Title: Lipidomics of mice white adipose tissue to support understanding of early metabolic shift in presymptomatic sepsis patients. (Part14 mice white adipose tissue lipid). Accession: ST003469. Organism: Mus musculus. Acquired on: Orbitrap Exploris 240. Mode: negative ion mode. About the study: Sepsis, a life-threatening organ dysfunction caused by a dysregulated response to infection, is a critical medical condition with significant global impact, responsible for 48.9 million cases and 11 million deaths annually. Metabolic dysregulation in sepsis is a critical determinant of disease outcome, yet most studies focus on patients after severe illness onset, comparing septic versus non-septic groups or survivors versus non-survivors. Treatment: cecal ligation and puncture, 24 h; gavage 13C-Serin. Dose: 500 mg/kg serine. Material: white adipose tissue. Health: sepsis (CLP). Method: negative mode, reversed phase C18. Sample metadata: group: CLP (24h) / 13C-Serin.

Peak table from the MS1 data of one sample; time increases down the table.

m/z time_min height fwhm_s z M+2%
787.068 2.43 1.8e5 5 1 -
659.999 2.43 1.8e5 4 - -
256.955 2.44 6.0e5 41 - -
661.997 2.44 1.5e5 4 1 -
210.950 2.46 7.5e5 41 - -
445.219 2.46 5.3e5 6 1 -
229.920 2.46 2.6e5 32 - -
446.084 2.46 2.5e5 7 - -
229.874 2.46 2.2e5 32 - -
219.845 2.47 8.3e5 31 - -
221.842 2.47 5.3e5 31 - -
454.115 2.47 3.0e5 7 1 65
444.086 2.47 2.5e5 5 - -
257.819 2.47 1.7e5 39 - -
239.949 2.50 2.7e5 33 - -
547.092 2.51 2.3e5 4 1 -
566.017 2.51 1.7e5 4 1 53
440.074 2.52 2.6e5 4 - -
442.071 2.52 2.3e5 5 - -
607.059 2.60 3.9e5 4 1 33
625.984 2.60 2.6e5 4 1 59
615.955 2.60 1.7e5 5 1 99
438.139 2.61 3.4e5 5 1 69
474.116 2.61 2.1e5 5 1 99
468.150 2.63 2.7e5 4 1 59
504.129 2.63 1.9e5 5 1 93
215.868 2.65 5.5e5 32 - -
205.840 2.65 5.4e5 28 - -
207.837 2.65 5.2e5 23 - -
217.866 2.65 3.9e5 31 - -
225.897 2.65 3.2e5 32 - -
231.917 2.65 1.9e5 31 - -
209.834 2.65 1.7e5 28 - -
466.090 2.67 1.4e5 4 1 87
204.974 2.67 1.4e5 15 - -
341.049 2.68 2.5e5 31 - -
533.292 2.69 3.2e5 5 1 9
595.262 2.69 1.9e5 5 1 -
255.822 2.69 1.8e5 29 - -
550.282 2.70 1.6e5 5 1 -
671.099 2.71 2.5e5 5 1 44
493.242 2.72 2.9e5 42 - -
512.166 2.72 1.4e5 29 1 -
448.168 2.73 5.0e5 4 1 31
436.144 2.73 2.3e5 5 1 -
413.271 2.73 2.0e5 4 1 -
501.246 2.73 1.8e5 5 1 -
387.247 2.73 1.6e5 4 1 -
635.543 2.75 6.5e5 3 1 -
478.110 2.75 5.1e5 5 1 11
429.244 2.75 4.5e5 4 1 -
442.132 2.75 3.9e5 5 1 -
670.028 2.80 1.8e5 5 1 54
680.057 2.80 1.7e5 5 1 30
299.002 2.81 2.3e5 41 - -
261.892 2.81 1.8e5 29 - -
440.155 2.82 7.2e5 4 1 59
476.132 2.82 5.4e5 5 1 94
480.126 2.83 1.7e5 4 1 -
502.137 2.84 1.8e5 30 1 -
554.143 2.86 2.4e5 4 1 85
732.023 2.91 4.5e5 7 1 -
760.022 2.91 2.6e5 5 - -
824.063 2.91 1.7e5 5 - -
788.054 2.91 1.6e5 7 - -
731.118 2.91 1.4e5 5 - -
771.992 2.92 1.1e6 6 1 59
794.030 2.92 8.3e5 6 1 76
769.995 2.92 7.6e5 6 1 -
742.051 2.92 5.9e5 7 1 -
769.128 2.92 3.7e5 5 1 44
775.104 2.92 3.7e5 5 1 59
793.110 2.92 3.2e5 6 - -
680.159 2.92 2.2e5 4 - -
1270.229 2.92 1.9e5 5 1 -
203.074 2.92 1.9e5 4 - -
836.077 2.92 1.9e5 6 - -
701.122 2.92 1.7e5 4 - -
743.133 2.92 1.6e5 5 - -
779.028 2.92 1.6e5 5 - -
755.034 2.92 1.5e5 5 - -
790.053 2.92 1.4e5 5 - -
745.002 2.92 1.4e5 7 - -
1289.276 2.93 8.4e5 4 1 -
681.156 2.93 6.7e5 5 - -
203.087 2.93 6.6e5 5 - -
682.156 2.93 4.8e5 4 1 24
240.059 2.93 4.0e5 4 - -
697.127 2.93 3.2e5 5 1 100
636.150 2.93 2.9e5 3 1 -
752.081 2.93 2.9e5 7 1 -
241.057 2.93 2.9e5 4 - -
767.053 2.93 2.7e5 7 1 52
794.110 2.93 2.7e5 6 1 -
812.034 2.93 2.7e5 7 1 84
699.049 2.93 2.5e5 3 1 69
224.028 2.93 2.5e5 3 - -
201.071 2.93 1.9e5 6 - -
742.135 2.93 1.8e5 6 - -
225.025 2.93 1.8e5 5 - -
